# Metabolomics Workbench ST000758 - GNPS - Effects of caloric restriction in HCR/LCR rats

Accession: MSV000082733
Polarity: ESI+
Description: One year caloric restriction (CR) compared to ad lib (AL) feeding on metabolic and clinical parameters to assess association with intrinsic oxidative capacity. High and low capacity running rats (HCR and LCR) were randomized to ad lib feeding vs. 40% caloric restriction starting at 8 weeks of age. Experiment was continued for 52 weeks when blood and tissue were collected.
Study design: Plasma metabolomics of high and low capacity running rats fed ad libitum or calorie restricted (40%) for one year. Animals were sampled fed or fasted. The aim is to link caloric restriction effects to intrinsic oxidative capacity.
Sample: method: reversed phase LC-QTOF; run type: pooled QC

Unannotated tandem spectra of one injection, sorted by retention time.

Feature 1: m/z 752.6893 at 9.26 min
peakList <- data.frame(mz_array = c(59.0632, 88.0772, 88.1132, 366.1440, 523.4681, 524.4839, 735.5124, 735.7114, 752.6849),
  intensity_array = c(2, 2, 26, 7, 5, 2, 1, 3, 100))

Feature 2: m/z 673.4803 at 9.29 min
peakList <- data.frame(mz_array = c(150.1366, 286.2328, 303.2307, 304.2392, 358.3369, 368.3376, 369.3512, 370.3547, 371.3567, 638.6134),
  intensity_array = c(3, 3, 4, 3, 18, 3, 19, 38, 25, 100))

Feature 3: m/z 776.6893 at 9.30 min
peakList <- data.frame(mz_array = c(88.1132, 119.0311, 184.0739, 577.5038, 577.5303, 640.6383, 657.4119, 723.7280, 759.6078, 776.6823),
  intensity_array = c(22, 6, 3, 7, 3, 10, 2, 3, 2, 100))

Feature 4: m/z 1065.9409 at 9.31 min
peakList <- data.frame(mz_array = c(149.0234, 167.0342, 279.1594, 360.3534, 391.2840, 408.3101, 640.6259, 658.6335, 675.6617, 1065.9377),
  intensity_array = c(11, 3, 7, 5, 100, 4, 79, 4, 31, 24))

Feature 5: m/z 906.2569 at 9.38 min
peakList <- data.frame(mz_array = c(221.0850, 281.0520, 295.1038, 341.0190, 355.0709, 415.0374, 429.0891, 503.1073, 889.2293, 906.2562),
  intensity_array = c(9, 10, 4, 11, 32, 4, 45, 5, 5, 100))

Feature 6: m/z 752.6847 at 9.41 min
peakList <- data.frame(mz_array = c(88.1132, 369.3518, 452.3871, 481.4166, 492.4141, 562.4831, 563.4919, 577.4963, 711.3892, 752.6832),
  intensity_array = c(17, 2, 2, 2, 3, 2, 2, 2, 2, 100))

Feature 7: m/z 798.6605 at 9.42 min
peakList <- data.frame(mz_array = c(149.0234, 161.1326, 279.1596, 391.2839, 499.3739, 501.3929, 525.3923, 527.4102, 575.5024, 798.6553),
  intensity_array = c(3, 3, 1, 17, 2, 12, 15, 2, 49, 100))

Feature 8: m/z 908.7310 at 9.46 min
peakList <- data.frame(mz_array = c(281.0488, 355.0707, 357.0666, 429.0858, 430.0877, 431.0844, 597.4843, 599.5021, 891.6971, 908.7324),
  intensity_array = c(5, 8, 7, 13, 8, 11, 28, 17, 12, 100))

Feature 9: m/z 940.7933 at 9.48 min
peakList <- data.frame(mz_array = c(285.2203, 577.5159, 601.5203, 603.5330, 621.4879, 623.5015, 625.5153, 649.5177, 905.7565, 940.7892),
  intensity_array = c(6, 10, 3, 58, 3, 15, 3, 3, 100, 97))

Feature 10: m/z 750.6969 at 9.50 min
peakList <- data.frame(mz_array = c(88.1133, 451.3747, 453.3918, 477.3915, 479.4075, 491.4107, 493.4249, 549.4835, 561.4819, 575.5007),
  intensity_array = c(100, 9, 18, 22, 9, 7, 8, 36, 8, 11))

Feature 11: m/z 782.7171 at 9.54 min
peakList <- data.frame(mz_array = c(88.1131, 184.0732, 439.3708, 465.3923, 521.4647, 523.4752, 551.5040, 577.5144, 723.4872, 782.7162),
  intensity_array = c(14, 77, 7, 5, 9, 9, 14, 5, 12, 100))

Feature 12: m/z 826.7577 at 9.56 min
peakList <- data.frame(mz_array = c(505.4248, 522.5175, 546.5304, 597.4886, 625.5117, 625.5376, 744.6241, 808.7506, 809.6636, 826.7532),
  intensity_array = c(42, 16, 18, 15, 53, 15, 46, 97, 34, 100))

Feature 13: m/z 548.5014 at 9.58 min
peakList <- data.frame(mz_array = c(107.0504, 149.0587, 163.1123, 167.0671, 219.1745, 419.3506, 475.4115, 531.4010, 531.4670, 548.4962),
  intensity_array = c(18, 36, 14, 27, 6, 100, 93, 29, 18, 83))

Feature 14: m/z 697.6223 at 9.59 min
peakList <- data.frame(mz_array = c(59.0605, 59.0651, 88.1147, 370.3735, 511.0781, 580.5455, 582.5460, 680.5817, 697.6163),
  intensity_array = c(2, 8, 5, 6, 7, 5, 17, 15, 100))

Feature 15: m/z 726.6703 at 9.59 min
peakList <- data.frame(mz_array = c(88.1112, 439.3802, 453.3940, 467.4085, 481.4273, 495.4388, 509.4543, 523.4745, 537.4863, 726.6617),
  intensity_array = c(4, 7, 23, 24, 18, 7, 19, 5, 11, 100))

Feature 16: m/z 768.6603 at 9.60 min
peakList <- data.frame(mz_array = c(184.0752, 465.3924, 467.4196, 468.4058, 470.4237, 491.4106, 495.4273, 547.4666, 575.4908, 627.5459),
  intensity_array = c(74, 47, 100, 47, 81, 42, 48, 50, 50, 48))

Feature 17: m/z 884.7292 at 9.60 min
peakList <- data.frame(mz_array = c(549.4810, 573.4844, 575.5013, 587.4636, 597.4818, 599.5038, 601.5126, 625.5154, 867.7028, 884.7314),
  intensity_array = c(2, 25, 57, 2, 2, 2, 3, 3, 15, 100))

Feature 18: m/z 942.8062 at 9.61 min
peakList <- data.frame(mz_array = c(577.5150, 603.5451, 605.5505, 621.5034, 622.5037, 623.4929, 625.5153, 651.5306, 907.7686, 942.8014),
  intensity_array = c(15, 6, 29, 7, 7, 20, 14, 14, 100, 82))

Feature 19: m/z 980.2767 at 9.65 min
peakList <- data.frame(mz_array = c(221.0843, 281.0513, 299.0619, 341.0177, 355.0698, 415.0368, 429.0879, 503.1071, 963.2479, 980.2714),
  intensity_array = c(8, 16, 5, 9, 20, 6, 29, 25, 5, 100))

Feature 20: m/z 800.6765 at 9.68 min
peakList <- data.frame(mz_array = c(161.1349, 184.0733, 501.3914, 527.4059, 577.5168, 795.6464, 800.6697),
  intensity_array = c(2, 1, 10, 18, 51, 3, 100))

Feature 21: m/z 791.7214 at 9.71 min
peakList <- data.frame(mz_array = c(492.4100, 493.4225, 494.4261, 495.4397, 496.4416, 518.4261, 546.4566, 574.4887, 576.5060, 774.6644),
  intensity_array = c(52, 61, 100, 59, 89, 99, 65, 93, 95, 61))

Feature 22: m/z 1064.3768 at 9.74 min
peakList <- data.frame(mz_array = c(102.1295, 219.1808, 657.5539, 795.6578, 821.6462, 821.6700, 1020.6016, 1030.1783, 1046.8978, 1064.3864),
  intensity_array = c(100, 7, 10, 11, 24, 18, 20, 16, 8, 59))

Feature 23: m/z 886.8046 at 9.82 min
peakList <- data.frame(mz_array = c(575.5027, 577.5170, 599.5005, 603.5325, 613.4808, 851.7095, 869.7191),
  intensity_array = c(100, 38, 2, 2, 5, 3, 25))

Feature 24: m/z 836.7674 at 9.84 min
peakList <- data.frame(mz_array = c(88.1135, 523.4716, 549.4872, 551.5040, 575.5091, 577.5176, 605.5403, 605.5560, 819.6979, 836.7646),
  intensity_array = c(23, 2, 9, 2, 2, 27, 1, 1, 2, 100))

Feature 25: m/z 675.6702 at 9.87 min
peakList <- data.frame(mz_array = c(321.3163, 338.3407, 640.6246, 658.6462, 675.6743),
  intensity_array = c(5, 32, 14, 100, 13))

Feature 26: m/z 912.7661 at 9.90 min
peakList <- data.frame(mz_array = c(88.1137, 339.2918, 577.5162, 599.5053, 601.5153, 603.5306, 613.4816, 625.5154, 895.7328, 912.7628),
  intensity_array = c(3, 2, 8, 5, 47, 29, 3, 6, 15, 100))

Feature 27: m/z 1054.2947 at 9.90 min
peakList <- data.frame(mz_array = c(221.0847, 281.0514, 341.0175, 355.0694, 415.0366, 429.0883, 503.1067, 577.1252, 1037.2665, 1054.2910),
  intensity_array = c(10, 14, 7, 32, 6, 23, 22, 7, 10, 100))

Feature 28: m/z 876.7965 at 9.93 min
peakList <- data.frame(mz_array = c(74.0988, 102.1285, 184.0744, 551.4998, 603.5353, 789.6287, 859.6747, 859.8184, 873.8979, 876.7939),
  intensity_array = c(2, 31, 2, 2, 3, 5, 4, 5, 3, 100))

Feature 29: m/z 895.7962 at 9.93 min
peakList <- data.frame(mz_array = c(574.4879, 595.4678, 596.4711, 597.4842, 598.4881, 599.5002, 600.5026, 602.5180, 860.7142, 878.7262),
  intensity_array = c(9, 9, 19, 51, 100, 43, 85, 12, 9, 86))

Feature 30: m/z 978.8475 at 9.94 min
peakList <- data.frame(mz_array = c(102.1286, 599.5016, 925.6628, 943.7986, 943.8376, 961.7288, 961.8008, 961.8368, 975.6742, 978.8385),
  intensity_array = c(17, 2, 1, 7, 2, 2, 5, 2, 2, 100))

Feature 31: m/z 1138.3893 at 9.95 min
peakList <- data.frame(mz_array = c(100.1137, 102.1287, 1034.6570, 1078.5660, 1084.6860, 1138.3812),
  intensity_array = c(4, 42, 3, 1, 3, 100))

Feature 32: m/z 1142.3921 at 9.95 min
peakList <- data.frame(mz_array = c(102.1283, 103.1255, 103.1343, 1142.3939),
  intensity_array = c(34, 1, 3, 100))

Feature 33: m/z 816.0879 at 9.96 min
peakList <- data.frame(mz_array = c(184.0732, 185.0761, 495.4378, 517.4360, 577.5142, 758.5703, 780.7413, 797.6892, 797.7709, 798.7658),
  intensity_array = c(100, 4, 24, 6, 31, 6, 8, 6, 4, 10))

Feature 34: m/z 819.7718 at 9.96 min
peakList <- data.frame(mz_array = c(519.4406, 520.4443, 521.4564, 522.4591, 546.4590, 548.4749, 574.4910, 576.5057, 602.5220, 802.6985),
  intensity_array = c(34, 58, 62, 100, 52, 46, 55, 35, 68, 30))

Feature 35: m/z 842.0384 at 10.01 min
peakList <- data.frame(mz_array = c(184.0696, 495.4395, 521.4384, 575.5002, 577.5199, 603.5275, 783.5739, 823.8143, 824.7488, 825.7092),
  intensity_array = c(40, 87, 60, 31, 31, 43, 49, 50, 100, 38))

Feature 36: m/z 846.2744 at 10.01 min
peakList <- data.frame(mz_array = c(547.4679, 548.4719, 549.4783, 550.4873, 573.4823, 574.4883, 599.4999, 600.5025, 601.5067, 828.7102),
  intensity_array = c(53, 100, 41, 32, 19, 35, 23, 68, 22, 36))

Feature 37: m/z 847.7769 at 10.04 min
peakList <- data.frame(mz_array = c(548.4719, 549.4756, 550.4847, 551.4908, 552.4938, 573.4769, 574.4829, 601.5049, 602.5112, 830.7170),
  intensity_array = c(59, 81, 99, 65, 52, 52, 68, 48, 54, 100))

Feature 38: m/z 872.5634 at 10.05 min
peakList <- data.frame(mz_array = c(573.4835, 574.4897, 575.4938, 576.5049, 577.5083, 598.4901, 599.4945, 600.5052, 601.5084, 855.7313),
  intensity_array = c(45, 93, 100, 49, 48, 38, 56, 50, 57, 93))

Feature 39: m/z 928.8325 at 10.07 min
peakList <- data.frame(mz_array = c(88.1139, 102.1288, 599.5040, 601.5173, 623.4938, 625.5211, 910.8381, 911.7337, 911.7566, 928.8265),
  intensity_array = c(4, 21, 3, 4, 2, 2, 2, 6, 2, 100))

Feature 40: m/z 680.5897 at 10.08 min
peakList <- data.frame(mz_array = c(295.2280, 369.3508, 439.2033, 495.2614, 551.3359, 607.3898, 663.4556, 663.5685, 680.5891),
  intensity_array = c(3, 100, 4, 7, 10, 9, 29, 19, 7))

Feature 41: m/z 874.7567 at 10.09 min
peakList <- data.frame(mz_array = c(575.4946, 576.4954, 577.5052, 578.5121, 579.5117, 599.4932, 600.4984, 601.5027, 857.7320, 874.7666),
  intensity_array = c(6, 10, 11, 8, 5, 5, 7, 7, 17, 100))

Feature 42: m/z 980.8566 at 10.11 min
peakList <- data.frame(mz_array = c(60.0848, 100.1151, 102.1287, 291.2286, 599.4887, 655.4956, 963.7281, 980.8597),
  intensity_array = c(1, 1, 29, 1, 1, 2, 14, 100))

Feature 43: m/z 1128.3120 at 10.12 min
peakList <- data.frame(mz_array = c(221.0847, 281.0514, 295.1033, 341.0180, 355.0697, 429.0882, 503.1070, 577.1250, 1111.2867, 1128.3093),
  intensity_array = c(8, 10, 5, 6, 25, 28, 14, 5, 12, 100))

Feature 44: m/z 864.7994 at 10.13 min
peakList <- data.frame(mz_array = c(88.1135, 549.4854, 551.5015, 575.4986, 577.5164, 579.5375, 591.4948, 605.5491, 847.7236, 864.7903),
  intensity_array = c(25, 2, 6, 1, 18, 1, 1, 3, 2, 100))

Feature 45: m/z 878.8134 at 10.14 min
peakList <- data.frame(mz_array = c(88.1140, 102.1289, 184.0730, 563.5123, 575.4941, 579.5170, 861.6771, 861.7972, 875.9478, 878.8073),
  intensity_array = c(1, 36, 1, 1, 1, 1, 1, 1, 2, 100))

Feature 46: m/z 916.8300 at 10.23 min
peakList <- data.frame(mz_array = c(88.1140, 601.5139, 603.5311, 605.5452, 617.5154, 899.7637, 916.8237),
  intensity_array = c(40, 2, 11, 12, 1, 4, 100))

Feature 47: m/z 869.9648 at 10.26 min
peakList <- data.frame(mz_array = c(184.0727, 573.4947, 575.5092, 598.5904, 599.5266, 782.5530, 852.7039, 852.8015, 853.7399, 855.7544),
  intensity_array = c(18, 15, 15, 15, 15, 100, 18, 16, 50, 11))

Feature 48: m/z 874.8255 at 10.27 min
peakList <- data.frame(mz_array = c(574.4879, 575.4954, 576.5020, 577.5052, 579.5213, 599.5002, 600.5027, 601.5059, 603.5215, 857.7438),
  intensity_array = c(39, 70, 98, 100, 26, 30, 84, 91, 29, 90))

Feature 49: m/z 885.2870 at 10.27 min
peakList <- data.frame(mz_array = c(264.2673, 563.5010, 564.5042, 580.8298, 586.5925, 866.8250, 867.7439, 867.8300, 877.7222, 885.2811),
  intensity_array = c(16, 44, 17, 20, 19, 100, 11, 27, 28, 58))

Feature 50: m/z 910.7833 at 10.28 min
peakList <- data.frame(mz_array = c(563.4998, 589.5151, 611.4968, 612.6048, 613.5167, 625.5129, 637.5179, 892.8417, 893.7542, 910.7794),
  intensity_array = c(5, 13, 6, 5, 5, 4, 4, 28, 11, 100))

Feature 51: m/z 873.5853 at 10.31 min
peakList <- data.frame(mz_array = c(573.4860, 574.4893, 575.5009, 576.5035, 577.5167, 578.5198, 599.5012, 600.5046, 602.5198, 856.7431),
  intensity_array = c(37, 60, 76, 100, 42, 66, 68, 99, 32, 82))

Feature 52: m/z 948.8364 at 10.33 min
peakList <- data.frame(mz_array = c(339.2885, 575.4980, 601.5165, 603.5327, 625.5170, 627.5311, 649.5162, 651.5292, 675.5318, 931.7711),
  intensity_array = c(9, 7, 70, 100, 12, 25, 58, 22, 9, 40))

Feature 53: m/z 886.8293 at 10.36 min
peakList <- data.frame(mz_array = c(575.4998, 587.5016, 589.5163, 591.5319, 599.5017, 601.5169, 603.5310, 613.5168, 851.7456, 869.7562),
  intensity_array = c(4, 65, 100, 10, 50, 60, 6, 6, 5, 38))

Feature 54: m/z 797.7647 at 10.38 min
peakList <- data.frame(mz_array = c(495.4370, 496.4419, 523.4695, 524.4727, 551.5004, 552.5027, 579.5302, 580.5366),
  intensity_array = c(7, 12, 52, 100, 22, 52, 4, 10))

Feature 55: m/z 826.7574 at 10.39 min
peakList <- data.frame(mz_array = c(523.4695, 525.4764, 526.4813, 549.4824, 551.4965, 552.4990, 553.4998, 577.5146, 580.5262, 826.7613),
  intensity_array = c(9, 9, 11, 12, 16, 17, 13, 9, 8, 100))

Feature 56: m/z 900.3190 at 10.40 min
peakList <- data.frame(mz_array = c(577.5156, 578.5198, 579.5217, 599.4997, 600.5018, 601.5156, 603.5309, 626.5185, 882.7551, 883.7642),
  intensity_array = c(41, 72, 23, 10, 24, 100, 53, 26, 15, 20))

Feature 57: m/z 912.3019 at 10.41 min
peakList <- data.frame(mz_array = c(601.5131, 607.8507, 608.8588, 609.8677, 610.8698, 611.8723, 613.5204, 615.5352, 895.7733, 912.3098),
  intensity_array = c(8, 19, 24, 19, 14, 12, 6, 13, 8, 100))

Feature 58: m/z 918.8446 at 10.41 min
peakList <- data.frame(mz_array = c(88.1141, 612.8833, 613.8899, 614.8932, 918.8397),
  intensity_array = c(52, 8, 100, 31, 84))

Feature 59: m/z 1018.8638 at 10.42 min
peakList <- data.frame(mz_array = c(88.1137, 575.5054, 854.7184, 874.7744, 958.7313, 959.7501, 1000.6832, 1001.6813, 1001.7357, 1018.8740),
  intensity_array = c(18, 14, 6, 8, 85, 11, 9, 7, 10, 100))

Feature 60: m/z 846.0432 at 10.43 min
peakList <- data.frame(mz_array = c(184.0697, 369.3516, 369.3708, 546.5598, 548.5800, 573.4982, 758.5378, 758.5640, 828.8175, 828.8581),
  intensity_array = c(35, 36, 16, 57, 20, 10, 33, 100, 21, 17))
